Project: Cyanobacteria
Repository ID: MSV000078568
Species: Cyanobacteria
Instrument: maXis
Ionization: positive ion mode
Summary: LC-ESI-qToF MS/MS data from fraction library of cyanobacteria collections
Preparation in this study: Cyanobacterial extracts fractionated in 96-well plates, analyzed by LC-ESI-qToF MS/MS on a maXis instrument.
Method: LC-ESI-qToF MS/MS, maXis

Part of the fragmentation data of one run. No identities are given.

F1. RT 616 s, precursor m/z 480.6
{"mz_values": [210.1, 226.3, 227.0, 228.3, 242.3, 256.3, 343.9, 385.2, 465.5, 480.6],
 "intensity_values": [20, 25, 32, 29, 18, 22, 18, 20, 19, 999]}

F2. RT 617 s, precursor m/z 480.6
{"mz_values": [242.3, 254.3, 256.3, 282.8, 378.2, 407.0, 447.2, 464.5, 477.2, 480.6],
 "intensity_values": [26, 66, 54, 27, 26, 29, 27, 30, 26, 999]}

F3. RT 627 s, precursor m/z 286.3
{"mz_values": [175.9, 207.2, 220.9, 243.9, 256.1, 263.6, 268.3, 284.3, 284.7, 286.3],
 "intensity_values": [85, 78, 78, 101, 80, 83, 83, 776, 88, 999]}

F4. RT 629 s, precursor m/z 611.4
{"mz_values": [226.9, 307.2, 338.2, 472.9, 477.0, 510.6, 609.1, 609.4, 611.4, 611.7],
 "intensity_values": [60, 51, 48, 60, 52, 65, 50, 53, 999, 54]}

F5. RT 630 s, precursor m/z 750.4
{"mz_values": [159.0, 227.0, 693.3, 695.4, 696.4, 709.4, 710.4, 711.4, 712.4, 713.4],
 "intensity_values": [49, 49, 37, 40, 31, 999, 445, 718, 207, 35]}

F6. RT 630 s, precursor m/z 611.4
{"mz_values": [135.0, 159.0, 214.7, 216.1, 325.2, 404.8, 609.4, 611.4, 611.6, 611.6],
 "intensity_values": [49, 41, 42, 49, 41, 46, 73, 999, 47, 43]}

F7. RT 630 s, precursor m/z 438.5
{"mz_values": [185.9, 199.1, 214.3, 235.0, 371.2, 429.2, 438.2, 438.3, 438.4, 438.5],
 "intensity_values": [63, 72, 68, 62, 151, 69, 101, 133, 59, 999]}

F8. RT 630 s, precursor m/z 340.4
{"mz_values": [152.9, 160.0, 185.9, 191.2, 207.4, 233.8, 309.1, 338.3, 340.2, 340.4],
 "intensity_values": [79, 67, 71, 81, 65, 73, 71, 132, 180, 999]}

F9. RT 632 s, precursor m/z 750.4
{"mz_values": [227.0, 430.9, 694.4, 695.4, 709.4, 710.4, 711.4, 712.4, 713.4, 750.4],
 "intensity_values": [53, 27, 34, 64, 999, 454, 633, 196, 37, 25]}

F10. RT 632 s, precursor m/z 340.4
{"mz_values": [52.6, 103.0, 184.9, 186.9, 224.7, 240.2, 321.3, 337.1, 338.1, 340.4],
 "intensity_values": [61, 54, 72, 55, 55, 57, 59, 66, 109, 999]}

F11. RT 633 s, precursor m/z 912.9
{"mz_values": [225.1, 227.0, 301.2, 430.9, 494.6, 495.6, 496.6, 522.6, 523.6, 910.7],
 "intensity_values": [106, 105, 134, 114, 999, 361, 183, 326, 150, 169]}

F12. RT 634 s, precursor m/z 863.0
{"mz_values": [159.0, 226.9, 320.9, 354.4, 388.9, 441.3, 522.6, 523.6, 524.6, 796.8],
 "intensity_values": [197, 158, 158, 158, 172, 151, 999, 285, 224, 154]}

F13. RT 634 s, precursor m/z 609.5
{"mz_values": [214.1, 273.2, 306.9, 388.8, 401.8, 474.9, 606.4, 606.7, 607.3, 609.4],
 "intensity_values": [684, 753, 807, 671, 616, 616, 616, 766, 739, 999]}

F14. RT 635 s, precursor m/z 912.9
{"mz_values": [159.0, 204.6, 227.0, 302.7, 430.9, 439.9, 482.5, 494.6, 495.6, 522.6],
 "intensity_values": [105, 78, 177, 86, 78, 77, 70, 999, 377, 114]}

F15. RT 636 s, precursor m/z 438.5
{"mz_values": [138.9, 159.0, 186.9, 214.3, 232.1, 344.0, 371.2, 405.0, 438.1, 438.5],
 "intensity_values": [29, 30, 28, 55, 38, 32, 55, 30, 31, 999]}

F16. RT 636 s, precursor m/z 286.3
{"mz_values": [51.4, 187.1, 189.1, 189.7, 202.9, 241.1, 242.9, 265.9, 284.3, 286.3],
 "intensity_values": [63, 70, 51, 59, 61, 63, 67, 57, 280, 999]}

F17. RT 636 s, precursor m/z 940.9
{"mz_values": [159.0, 227.0, 362.9, 494.6, 495.6, 522.6, 523.6, 524.6, 643.4, 687.4],
 "intensity_values": [77, 358, 194, 138, 89, 999, 427, 115, 77, 79]}

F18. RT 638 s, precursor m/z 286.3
{"mz_values": [125.2, 220.9, 225.2, 229.3, 239.1, 257.6, 268.3, 270.2, 284.3, 286.3],
 "intensity_values": [62, 62, 67, 58, 59, 62, 59, 67, 67, 999]}

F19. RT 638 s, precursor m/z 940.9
{"mz_values": [158.9, 227.0, 430.9, 438.5, 486.1, 521.5, 522.6, 523.6, 524.6, 873.3],
 "intensity_values": [49, 195, 159, 55, 51, 77, 999, 311, 81, 52]}

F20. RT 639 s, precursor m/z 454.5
{"mz_values": [159.0, 226.2, 254.3, 385.2, 413.3, 413.3, 423.3, 436.5, 454.5, 454.8],
 "intensity_values": [78, 202, 148, 103, 86, 88, 84, 107, 999, 91]}

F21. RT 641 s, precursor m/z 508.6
{"mz_values": [227.0, 254.3, 306.9, 441.3, 442.3, 492.5, 495.5, 506.6, 508.3, 508.6],
 "intensity_values": [36, 36, 36, 75, 25, 26, 22, 60, 39, 999]}

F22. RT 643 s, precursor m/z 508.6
{"mz_values": [226.9, 249.2, 256.3, 275.5, 294.9, 441.3, 470.8, 477.4, 506.6, 508.6],
 "intensity_values": [39, 18, 28, 20, 21, 51, 17, 25, 53, 999]}

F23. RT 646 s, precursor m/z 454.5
{"mz_values": [73.8, 229.8, 254.3, 323.2, 385.2, 452.3, 452.5, 454.3, 454.4, 454.5],
 "intensity_values": [33, 31, 32, 32, 45, 32, 32, 35, 31, 999]}

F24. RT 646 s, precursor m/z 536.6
{"mz_values": [178.9, 280.3, 282.3, 284.3, 336.9, 453.8, 492.6, 494.5, 520.6, 536.6],
 "intensity_values": [68, 61, 105, 67, 70, 84, 82, 70, 68, 999]}

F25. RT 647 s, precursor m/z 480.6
{"mz_values": [230.2, 254.3, 256.3, 257.3, 371.2, 438.3, 441.3, 442.3, 478.2, 480.6],
 "intensity_values": [56, 111, 55, 59, 49, 60, 82, 134, 52, 999]}

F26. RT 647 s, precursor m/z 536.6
{"mz_values": [266.0, 271.3, 284.3, 441.3, 455.6, 492.5, 520.6, 521.5, 534.6, 536.6],
 "intensity_values": [61, 65, 59, 79, 59, 118, 80, 75, 102, 999]}

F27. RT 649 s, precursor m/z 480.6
{"mz_values": [226.9, 254.3, 411.1, 441.3, 442.3, 464.5, 465.5, 478.5, 480.5, 480.6],
 "intensity_values": [56, 54, 48, 191, 93, 48, 58, 40, 999, 52]}

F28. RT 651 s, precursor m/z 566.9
{"mz_values": [159.0, 227.0, 294.9, 322.4, 362.9, 363.9, 430.9, 522.6, 565.4, 566.6],
 "intensity_values": [289, 999, 207, 102, 679, 105, 367, 122, 105, 210]}

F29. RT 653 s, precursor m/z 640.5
{"mz_values": [578.5, 604.8, 611.4, 629.4, 638.0, 638.5, 638.7, 639.0, 640.4, 640.5],
 "intensity_values": [37, 42, 39, 38, 42, 40, 40, 51, 999, 52]}

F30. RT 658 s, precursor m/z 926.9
{"mz_values": [227.0, 320.9, 494.6, 495.6, 496.6, 508.6, 651.9, 660.8, 719.9, 923.0],
 "intensity_values": [172, 82, 999, 261, 114, 82, 88, 76, 82, 183]}

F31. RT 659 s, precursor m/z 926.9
{"mz_values": [227.0, 243.9, 294.9, 494.6, 495.6, 496.6, 508.6, 728.8, 922.0, 924.0],
 "intensity_values": [225, 149, 114, 999, 374, 150, 106, 109, 137, 98]}

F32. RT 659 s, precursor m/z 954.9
{"mz_values": [159.0, 227.0, 365.1, 388.8, 401.9, 441.3, 522.6, 523.6, 798.9, 837.8],
 "intensity_values": [187, 549, 117, 102, 113, 100, 999, 578, 124, 128]}

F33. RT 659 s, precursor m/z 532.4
{"mz_values": [159.0, 199.1, 227.0, 266.2, 297.2, 362.9, 453.8, 530.4, 532.4, 532.5],
 "intensity_values": [729, 394, 846, 408, 430, 467, 751, 496, 438, 999]}

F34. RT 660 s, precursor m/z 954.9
{"mz_values": [141.1, 227.0, 288.2, 430.9, 498.9, 522.6, 523.6, 524.6, 906.8, 952.7],
 "intensity_values": [105, 282, 90, 103, 133, 999, 513, 339, 92, 101]}

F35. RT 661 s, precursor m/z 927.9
{"mz_values": [227.0, 457.4, 465.2, 493.7, 494.2, 494.6, 495.6, 496.6, 522.7, 656.5],
 "intensity_values": [322, 90, 89, 134, 87, 999, 383, 122, 94, 89]}

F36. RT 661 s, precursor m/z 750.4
{"mz_values": [159.0, 693.3, 694.3, 695.3, 709.4, 710.4, 711.4, 712.4, 713.4, 714.4],
 "intensity_values": [17, 43, 26, 30, 999, 479, 555, 231, 28, 16]}

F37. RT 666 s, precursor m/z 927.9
{"mz_values": [182.7, 226.9, 275.1, 494.6, 495.6, 496.6, 522.6, 522.8, 524.8, 702.9],
 "intensity_values": [118, 183, 104, 999, 191, 142, 146, 116, 162, 114]}

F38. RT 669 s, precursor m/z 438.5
{"mz_values": [72.4, 184.9, 202.2, 242.3, 373.2, 375.3, 391.2, 438.2, 438.4, 438.5],
 "intensity_values": [33, 26, 25, 25, 21, 24, 22, 43, 33, 999]}

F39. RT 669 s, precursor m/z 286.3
{"mz_values": [119.9, 165.1, 200.6, 209.0, 220.9, 241.3, 268.3, 284.3, 286.2, 286.3],
 "intensity_values": [72, 62, 69, 73, 58, 60, 85, 184, 57, 999]}

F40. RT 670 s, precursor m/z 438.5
{"mz_values": [192.1, 197.2, 214.2, 242.3, 249.7, 271.3, 387.3, 406.2, 438.2, 438.5],
 "intensity_values": [43, 35, 51, 61, 33, 48, 33, 35, 46, 999]}

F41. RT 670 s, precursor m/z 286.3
{"mz_values": [55.9, 214.1, 219.1, 230.1, 243.9, 270.3, 284.3, 284.3, 286.2, 286.3],
 "intensity_values": [43, 44, 48, 49, 52, 49, 88, 145, 71, 999]}

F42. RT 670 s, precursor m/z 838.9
{"mz_values": [159.0, 227.0, 362.9, 430.9, 498.9, 522.6, 566.9, 567.9, 702.9, 770.9],
 "intensity_values": [158, 999, 352, 358, 187, 187, 310, 181, 210, 191]}

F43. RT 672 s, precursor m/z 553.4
{"mz_values": [441.2, 492.5, 497.3, 498.3, 538.3, 550.6, 551.3, 551.6, 553.4, 553.6],
 "intensity_values": [93, 110, 999, 366, 95, 222, 175, 330, 155, 99]}

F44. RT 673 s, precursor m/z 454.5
{"mz_values": [173.8, 184.9, 226.2, 227.3, 242.3, 254.3, 320.9, 436.5, 452.5, 454.5],
 "intensity_values": [42, 77, 49, 45, 43, 64, 59, 53, 715, 999]}

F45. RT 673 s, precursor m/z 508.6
{"mz_values": [254.3, 271.3, 282.3, 350.3, 439.2, 493.5, 506.6, 508.3, 508.6, 508.9],
 "intensity_values": [46, 35, 37, 39, 49, 44, 46, 38, 999, 47]}

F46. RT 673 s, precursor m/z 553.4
{"mz_values": [227.0, 441.2, 497.3, 498.3, 499.3, 515.3, 550.6, 551.4, 551.6, 553.6],
 "intensity_values": [111, 202, 999, 395, 145, 120, 259, 181, 226, 126]}

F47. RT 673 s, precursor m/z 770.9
{"mz_values": [159.0, 227.0, 228.0, 362.9, 430.9, 431.9, 473.1, 498.9, 566.9, 634.9],
 "intensity_values": [249, 999, 207, 304, 257, 189, 131, 137, 227, 249]}

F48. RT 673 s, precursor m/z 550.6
{"mz_values": [254.3, 298.3, 324.3, 482.3, 492.6, 497.3, 498.3, 547.5, 548.6, 550.6],
 "intensity_values": [147, 129, 115, 112, 142, 999, 200, 135, 163, 645]}

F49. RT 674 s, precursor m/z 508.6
{"mz_values": [210.1, 282.3, 301.2, 441.3, 465.4, 466.4, 505.4, 506.3, 506.6, 508.6],
 "intensity_values": [26, 47, 25, 42, 27, 25, 27, 27, 101, 999]}

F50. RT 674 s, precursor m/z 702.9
{"mz_values": [159.0, 227.0, 362.9, 430.9, 494.6, 498.9, 566.9, 567.9, 670.0, 699.0],
 "intensity_values": [552, 779, 251, 999, 144, 206, 229, 164, 285, 154]}

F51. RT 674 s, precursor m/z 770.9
{"mz_values": [159.0, 227.0, 362.9, 430.9, 488.8, 494.6, 498.9, 566.9, 634.9, 770.8],
 "intensity_values": [157, 999, 248, 328, 112, 123, 303, 389, 125, 136]}

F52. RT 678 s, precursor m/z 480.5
{"mz_values": [103.5, 159.0, 228.2, 254.3, 256.3, 257.3, 433.1, 441.3, 480.5, 480.6],
 "intensity_values": [32, 28, 44, 35, 96, 48, 27, 36, 999, 31]}

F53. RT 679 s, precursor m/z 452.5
{"mz_values": [196.3, 226.3, 228.0, 231.3, 240.3, 261.0, 351.3, 387.1, 452.4, 452.5],
 "intensity_values": [71, 80, 71, 65, 63, 65, 58, 58, 78, 999]}

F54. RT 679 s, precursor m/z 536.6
{"mz_values": [227.0, 254.3, 284.3, 284.3, 336.9, 453.8, 492.5, 493.5, 520.5, 536.6],
 "intensity_values": [72, 81, 95, 62, 53, 65, 81, 72, 51, 999]}

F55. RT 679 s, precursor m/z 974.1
{"mz_values": [227.0, 362.9, 430.9, 494.6, 495.6, 496.6, 498.9, 522.6, 770.9, 838.8],
 "intensity_values": [355, 293, 214, 999, 858, 219, 161, 189, 156, 216]}

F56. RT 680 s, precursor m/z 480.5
{"mz_values": [227.0, 228.2, 243.9, 256.3, 257.3, 284.3, 441.3, 448.3, 464.5, 480.5],
 "intensity_values": [29, 36, 36, 53, 51, 48, 24, 24, 28, 999]}

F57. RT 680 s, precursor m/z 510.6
{"mz_values": [146.0, 214.8, 240.3, 259.3, 282.3, 469.3, 507.3, 508.3, 508.6, 510.6],
 "intensity_values": [47, 44, 50, 46, 182, 48, 51, 71, 999, 592]}

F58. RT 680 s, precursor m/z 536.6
{"mz_values": [130.0, 284.3, 284.4, 461.9, 492.6, 493.3, 534.6, 534.6, 536.6, 536.7],
 "intensity_values": [77, 61, 63, 49, 94, 51, 58, 55, 999, 103]}

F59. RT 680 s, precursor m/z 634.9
{"mz_values": [159.0, 226.9, 228.0, 362.9, 363.9, 430.9, 431.9, 498.9, 565.3, 569.7],
 "intensity_values": [675, 974, 185, 584, 146, 999, 164, 255, 132, 123]}

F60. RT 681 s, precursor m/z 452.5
{"mz_values": [128.1, 254.3, 283.9, 348.8, 352.8, 370.8, 423.2, 425.4, 450.3, 452.5],
 "intensity_values": [38, 77, 35, 35, 38, 35, 34, 34, 36, 999]}

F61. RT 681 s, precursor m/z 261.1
{"mz_values": [78.5, 146.0, 179.0, 181.0, 192.3, 217.1, 245.0, 259.1, 261.1, 261.2],
 "intensity_values": [78, 72, 70, 91, 75, 94, 70, 67, 999, 81]}

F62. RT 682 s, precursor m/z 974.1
{"mz_values": [159.0, 227.0, 362.9, 430.9, 494.6, 495.6, 702.9, 703.9, 770.9, 838.8],
 "intensity_values": [142, 416, 198, 132, 999, 480, 171, 92, 153, 98]}

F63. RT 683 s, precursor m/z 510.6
{"mz_values": [227.0, 282.3, 492.5, 493.6, 507.3, 507.3, 507.8, 508.6, 510.3, 510.6],
 "intensity_values": [40, 132, 40, 44, 50, 56, 50, 999, 53, 673]}

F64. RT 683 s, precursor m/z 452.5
{"mz_values": [127.2, 154.1, 214.3, 226.3, 258.3, 297.3, 317.9, 450.2, 452.3, 452.5],
 "intensity_values": [49, 58, 54, 51, 53, 53, 53, 54, 58, 999]}

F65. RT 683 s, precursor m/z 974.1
{"mz_values": [178.6, 227.0, 362.9, 430.9, 494.6, 495.6, 496.6, 498.9, 702.9, 770.9],
 "intensity_values": [56, 300, 265, 117, 999, 445, 128, 70, 148, 80]}

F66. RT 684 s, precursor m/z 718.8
{"mz_values": [227.0, 362.9, 394.8, 430.9, 446.9, 494.6, 522.6, 702.9, 716.8, 718.8],
 "intensity_values": [571, 181, 97, 150, 117, 133, 93, 100, 183, 999]}

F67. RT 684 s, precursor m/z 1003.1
{"mz_values": [226.9, 362.9, 494.6, 495.6, 522.6, 523.6, 524.6, 702.9, 728.8, 770.8],
 "intensity_values": [241, 190, 216, 117, 999, 741, 130, 207, 139, 119]}

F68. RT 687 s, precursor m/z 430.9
{"mz_values": [49.8, 159.0, 227.0, 228.0, 261.0, 294.9, 389.3, 428.3, 429.3, 431.3],
 "intensity_values": [51, 134, 999, 73, 52, 52, 53, 78, 128, 59]}

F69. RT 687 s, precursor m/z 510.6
{"mz_values": [243.1, 254.3, 256.3, 268.3, 283.3, 507.3, 507.3, 507.8, 508.6, 510.6],
 "intensity_values": [43, 83, 52, 50, 49, 80, 109, 98, 999, 973]}

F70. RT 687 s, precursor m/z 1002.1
{"mz_values": [159.0, 226.9, 294.9, 362.9, 430.9, 494.6, 522.6, 523.6, 524.6, 728.8],
 "intensity_values": [83, 189, 85, 58, 96, 73, 999, 503, 148, 61]}

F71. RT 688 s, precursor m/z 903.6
{"mz_values": [227.0, 229.0, 362.9, 498.9, 515.2, 548.3, 575.3, 634.9, 770.8, 903.6],
 "intensity_values": [999, 103, 119, 99, 110, 99, 96, 252, 194, 214]}

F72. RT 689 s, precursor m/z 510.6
{"mz_values": [254.3, 256.3, 282.3, 284.3, 492.6, 493.5, 507.3, 508.6, 510.3, 510.6],
 "intensity_values": [130, 55, 129, 46, 72, 62, 99, 999, 67, 765]}

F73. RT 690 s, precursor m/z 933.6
{"mz_values": [227.0, 452.5, 454.5, 494.6, 503.2, 859.5, 860.6, 874.6, 902.5, 933.6],
 "intensity_values": [467, 253, 212, 329, 348, 221, 219, 228, 389, 999]}

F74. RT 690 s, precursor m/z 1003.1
{"mz_values": [227.0, 294.9, 388.9, 456.8, 522.6, 523.6, 524.6, 525.6, 566.9, 770.8],
 "intensity_values": [281, 85, 106, 100, 999, 471, 105, 124, 149, 149]}

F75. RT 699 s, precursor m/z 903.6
{"mz_values": [227.0, 362.9, 498.9, 566.9, 575.3, 634.9, 661.3, 662.3, 770.9, 903.6],
 "intensity_values": [999, 116, 121, 108, 106, 232, 138, 104, 139, 318]}

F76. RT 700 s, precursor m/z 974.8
{"mz_values": [227.0, 362.9, 430.9, 494.6, 495.6, 496.6, 496.6, 566.9, 702.9, 770.8],
 "intensity_values": [741, 636, 574, 999, 244, 143, 128, 251, 372, 125]}

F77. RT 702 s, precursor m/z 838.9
{"mz_values": [159.0, 227.0, 362.9, 430.9, 498.9, 566.9, 634.9, 702.9, 770.8, 771.5],
 "intensity_values": [377, 999, 231, 188, 205, 379, 240, 459, 164, 176]}

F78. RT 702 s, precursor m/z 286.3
{"mz_values": [97.2, 154.1, 217.1, 226.3, 245.9, 268.3, 284.2, 284.3, 286.3, 286.4],
 "intensity_values": [73, 65, 86, 72, 68, 67, 75, 108, 999, 83]}

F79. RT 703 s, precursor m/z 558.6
{"mz_values": [148.9, 227.0, 352.9, 354.8, 420.9, 422.9, 430.9, 528.8, 558.5, 558.6],
 "intensity_values": [63, 120, 78, 60, 58, 77, 58, 60, 143, 999]}

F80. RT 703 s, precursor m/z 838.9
{"mz_values": [159.0, 227.0, 294.9, 362.9, 430.9, 566.9, 634.9, 702.9, 703.9, 770.9],
 "intensity_values": [191, 999, 109, 268, 270, 352, 120, 148, 103, 148]}

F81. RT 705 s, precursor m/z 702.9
{"mz_values": [159.0, 227.0, 228.0, 362.9, 430.9, 431.9, 498.9, 566.9, 634.9, 699.0],
 "intensity_values": [265, 653, 140, 383, 999, 169, 310, 178, 123, 162]}

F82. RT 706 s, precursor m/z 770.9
{"mz_values": [159.0, 227.0, 430.9, 431.9, 469.9, 498.9, 566.9, 634.9, 702.9, 767.5],
 "intensity_values": [266, 999, 341, 185, 137, 356, 394, 304, 171, 129]}

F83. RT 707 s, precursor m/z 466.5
{"mz_values": [242.2, 242.3, 255.6, 463.3, 464.3, 464.5, 464.8, 466.3, 466.5, 466.7],
 "intensity_values": [55, 46, 38, 77, 52, 77, 43, 52, 999, 34]}

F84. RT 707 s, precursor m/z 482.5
{"mz_values": [177.6, 226.3, 254.3, 256.3, 258.3, 442.3, 464.5, 480.5, 482.3, 482.5],
 "intensity_values": [58, 76, 143, 76, 76, 85, 72, 895, 74, 999]}

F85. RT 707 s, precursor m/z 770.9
{"mz_values": [159.0, 227.0, 294.9, 362.9, 430.9, 498.9, 540.9, 566.9, 634.9, 702.9],
 "intensity_values": [215, 999, 119, 262, 250, 349, 78, 296, 246, 77]}

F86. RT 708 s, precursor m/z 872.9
{"mz_values": [227.0, 294.9, 313.3, 362.9, 430.9, 566.9, 702.9, 869.6, 869.7, 870.5],
 "intensity_values": [999, 130, 125, 337, 287, 316, 175, 162, 207, 159]}

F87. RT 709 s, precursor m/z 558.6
{"mz_values": [216.9, 279.2, 307.3, 401.5, 514.8, 515.3, 516.5, 556.5, 558.3, 558.6],
 "intensity_values": [63, 135, 64, 61, 61, 105, 85, 88, 66, 999]}

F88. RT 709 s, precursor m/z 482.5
{"mz_values": [254.3, 256.3, 266.0, 281.9, 384.7, 441.3, 464.5, 466.5, 480.5, 482.5],
 "intensity_values": [83, 88, 59, 64, 76, 81, 81, 59, 698, 999]}

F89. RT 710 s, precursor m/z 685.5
{"mz_values": [227.0, 242.9, 342.0, 362.9, 498.9, 664.5, 683.4, 685.3, 685.4, 685.6],
 "intensity_values": [12, 6, 6, 7, 6, 8, 15, 9, 999, 6]}

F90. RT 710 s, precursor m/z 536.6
{"mz_values": [113.1, 159.0, 256.3, 266.0, 284.3, 285.3, 492.6, 534.6, 536.5, 536.6],
 "intensity_values": [33, 33, 30, 63, 87, 101, 76, 63, 32, 999]}

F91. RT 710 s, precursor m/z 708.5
{"mz_values": [439.2, 440.2, 495.3, 496.3, 551.3, 552.3, 607.4, 663.5, 664.5, 708.5],
 "intensity_values": [204, 194, 999, 424, 685, 220, 263, 864, 446, 972]}

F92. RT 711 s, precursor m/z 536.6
{"mz_values": [227.0, 266.0, 284.3, 285.3, 494.5, 518.6, 520.5, 534.6, 536.5, 536.6],
 "intensity_values": [67, 27, 85, 53, 57, 43, 28, 31, 37, 999]}

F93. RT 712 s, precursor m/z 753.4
{"mz_values": [94.1, 227.0, 362.9, 613.4, 685.4, 686.4, 687.4, 688.4, 709.4, 753.4],
 "intensity_values": [85, 231, 108, 91, 999, 369, 77, 86, 97, 165]}

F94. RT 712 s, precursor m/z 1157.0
{"mz_values": [227.0, 279.1, 494.6, 495.6, 496.6, 612.7, 685.5, 686.4, 702.9, 1157.0],
 "intensity_values": [327, 79, 999, 392, 88, 77, 89, 79, 162, 88]}

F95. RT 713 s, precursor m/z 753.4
{"mz_values": [94.1, 157.0, 364.9, 577.3, 685.4, 686.4, 687.4, 711.4, 750.5, 753.4],
 "intensity_values": [104, 53, 54, 55, 999, 651, 158, 59, 66, 193]}

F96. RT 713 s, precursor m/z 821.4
{"mz_values": [227.0, 266.0, 362.9, 430.9, 547.1, 685.4, 686.4, 687.4, 687.5, 688.5],
 "intensity_values": [244, 90, 186, 119, 97, 999, 599, 89, 191, 89]}

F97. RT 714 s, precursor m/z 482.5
{"mz_values": [197.0, 216.9, 254.3, 256.3, 256.5, 324.4, 465.5, 480.5, 482.3, 482.5],
 "intensity_values": [63, 62, 182, 60, 67, 85, 56, 248, 85, 999]}

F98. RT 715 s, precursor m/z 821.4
{"mz_values": [160.1, 212.1, 227.0, 362.9, 435.3, 489.3, 634.9, 685.4, 686.4, 687.4],
 "intensity_values": [93, 86, 171, 98, 86, 148, 104, 999, 543, 249]}

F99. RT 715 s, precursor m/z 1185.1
{"mz_values": [227.0, 430.9, 454.8, 498.9, 522.6, 523.6, 524.6, 685.4, 919.8, 1185.0],
 "intensity_values": [120, 128, 70, 87, 999, 441, 90, 85, 77, 87]}

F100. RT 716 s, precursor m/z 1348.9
{"mz_values": [227.0, 242.9, 266.0, 362.9, 566.9, 685.4, 686.4, 687.4, 1178.8, 1348.9],
 "intensity_values": [146, 77, 63, 67, 71, 999, 480, 161, 68, 68]}

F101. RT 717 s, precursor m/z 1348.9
{"mz_values": [227.0, 362.9, 383.9, 669.1, 685.4, 686.4, 687.4, 726.5, 1325.2, 1348.9],
 "intensity_values": [97, 114, 64, 80, 999, 395, 249, 68, 85, 94]}

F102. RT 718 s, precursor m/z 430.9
{"mz_values": [159.0, 184.9, 227.0, 243.0, 295.9, 365.1, 366.2, 429.3, 429.3, 431.3],
 "intensity_values": [467, 69, 999, 65, 69, 66, 62, 61, 141, 116]}

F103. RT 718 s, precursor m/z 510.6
{"mz_values": [182.2, 254.3, 257.3, 268.3, 282.3, 286.3, 492.5, 493.5, 508.6, 510.6],
 "intensity_values": [60, 104, 55, 56, 80, 62, 71, 67, 999, 887]}

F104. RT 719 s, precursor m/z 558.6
{"mz_values": [107.1, 159.0, 227.0, 287.3, 378.1, 469.4, 489.0, 493.2, 554.9, 558.6],
 "intensity_values": [123, 129, 155, 92, 118, 94, 108, 104, 96, 999]}

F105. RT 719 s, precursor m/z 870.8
{"mz_values": [159.0, 183.1, 227.0, 294.9, 430.9, 498.9, 566.9, 634.9, 868.6, 870.7],
 "intensity_values": [124, 131, 999, 131, 262, 145, 227, 335, 188, 135]}

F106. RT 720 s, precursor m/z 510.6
{"mz_values": [254.3, 282.3, 283.3, 286.3, 466.5, 507.3, 507.8, 508.6, 510.6, 510.9],
 "intensity_values": [94, 76, 43, 66, 65, 51, 67, 999, 902, 66]}

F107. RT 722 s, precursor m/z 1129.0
{"mz_values": [159.0, 227.0, 309.1, 446.1, 447.0, 463.2, 466.5, 467.5, 855.8, 873.3],
 "intensity_values": [169, 376, 95, 103, 105, 101, 999, 339, 134, 97]}

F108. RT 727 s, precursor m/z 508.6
{"mz_values": [227.0, 240.3, 254.3, 270.3, 282.3, 492.6, 505.5, 506.6, 508.3, 508.6],
 "intensity_values": [30, 22, 26, 23, 34, 28, 23, 51, 29, 999]}

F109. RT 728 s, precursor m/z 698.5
{"mz_values": [159.0, 227.0, 362.9, 430.9, 498.9, 508.6, 566.9, 696.6, 696.7, 698.5],
 "intensity_values": [149, 999, 244, 557, 231, 105, 373, 92, 110, 320]}

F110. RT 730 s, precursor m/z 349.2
{"mz_values": [188.9, 211.1, 271.9, 280.0, 281.0, 347.2, 347.2, 347.3, 349.1, 349.2],
 "intensity_values": [55, 78, 65, 65, 69, 94, 64, 64, 89, 999]}

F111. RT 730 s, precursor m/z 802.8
{"mz_values": [159.0, 227.0, 362.9, 430.9, 498.9, 522.6, 566.9, 636.9, 702.9, 802.7],
 "intensity_values": [161, 999, 143, 249, 206, 187, 171, 97, 111, 95]}

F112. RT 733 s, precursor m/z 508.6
{"mz_values": [254.3, 255.3, 256.3, 258.3, 282.3, 371.2, 492.6, 505.5, 506.6, 508.6],
 "intensity_values": [74, 37, 58, 39, 55, 32, 60, 34, 53, 999]}

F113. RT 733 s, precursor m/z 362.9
{"mz_values": [119.5, 152.7, 159.0, 227.0, 325.1, 360.2, 361.1, 361.2, 363.2, 363.2],
 "intensity_values": [91, 88, 655, 999, 81, 81, 111, 192, 111, 125]}

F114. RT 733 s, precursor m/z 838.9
{"mz_values": [84.9, 159.0, 227.0, 228.0, 362.9, 430.9, 566.9, 634.9, 702.9, 704.9],
 "intensity_values": [94, 211, 999, 160, 234, 223, 431, 103, 322, 91]}

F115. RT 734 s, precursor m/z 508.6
{"mz_values": [254.3, 256.3, 282.3, 286.3, 396.5, 492.6, 493.5, 506.5, 508.3, 508.6],
 "intensity_values": [35, 38, 29, 32, 23, 30, 32, 21, 22, 999]}

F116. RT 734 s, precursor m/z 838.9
{"mz_values": [227.0, 291.2, 294.9, 362.9, 430.9, 432.9, 523.6, 566.9, 634.9, 702.9],
 "intensity_values": [999, 108, 193, 404, 259, 110, 123, 234, 209, 391]}

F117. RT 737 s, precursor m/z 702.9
{"mz_values": [159.0, 227.0, 228.0, 294.9, 362.9, 430.9, 431.9, 498.9, 566.9, 699.0],
 "intensity_values": [300, 999, 132, 98, 343, 691, 160, 267, 241, 117]}

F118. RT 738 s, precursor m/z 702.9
{"mz_values": [159.0, 227.0, 228.0, 294.9, 362.9, 430.9, 431.9, 498.9, 499.9, 566.9],
 "intensity_values": [243, 822, 70, 76, 292, 999, 115, 264, 84, 131]}
